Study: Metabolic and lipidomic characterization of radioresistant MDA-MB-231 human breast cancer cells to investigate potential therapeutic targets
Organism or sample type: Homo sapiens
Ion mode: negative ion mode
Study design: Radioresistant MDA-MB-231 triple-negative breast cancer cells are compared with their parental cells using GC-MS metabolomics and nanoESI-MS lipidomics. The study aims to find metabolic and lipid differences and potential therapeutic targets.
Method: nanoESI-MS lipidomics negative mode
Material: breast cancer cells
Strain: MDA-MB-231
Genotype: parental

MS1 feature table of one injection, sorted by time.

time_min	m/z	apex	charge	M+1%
0.15	763.4	1.6e3	-	-
0.15	815.7	1.5e3	-	-
0.15	655.3	1.4e3	-	-
0.15	821.6	1.9e3	-	-
0.15	625.6	1.9e3	-	-
0.15	555.4	1.8e3	-	-
0.15	1085.5	1.7e3	-	-
0.15	813.9	1.7e3	-	-
0.15	706.4	1.5e3	-	-
0.15	780.6	1.2e3	-	-
0.15	525.2	1.2e3	-	-
0.15	775.5	4.1e3	-	-
0.15	540.1	3.9e3	-	-
0.15	614.2	2.9e3	-	-
0.15	1041.0	2.6e3	-	-
0.15	811.5	2.4e3	-	-
0.15	1035.5	2.1e3	-	-
0.15	622.0	2.1e3	-	-
0.15	638.0	2.1e3	-	-
0.15	1013.5	1.9e3	-	-
0.15	483.1	1.8e3	-	-
0.15	733.6	1.8e3	-	-
0.15	638.2	1.8e3	-	-
0.15	883.8	1.7e3	-	-
0.15	717.6	1.5e3	-	-
0.15	876.4	1.2e3	-	-
0.15	791.4	2.2e3	-	-
0.15	635.3	2.1e3	-	-
0.15	625.0	1.8e3	-	-
0.15	678.0	1.4e3	-	-
0.15	653.3	1.2e3	-	-
0.15	903.4	1.1e3	-	-
0.16	889.6	3.6e3	1	58
0.16	632.5	3.5e3	-	-
0.16	635.1	2.4e3	-	-
0.16	864.8	2.3e3	-	-
0.16	636.3	2.1e3	-	-
0.16	648.5	1.9e3	-	-
0.16	621.6	1.8e3	-	-
0.16	858.6	1.8e3	-	-
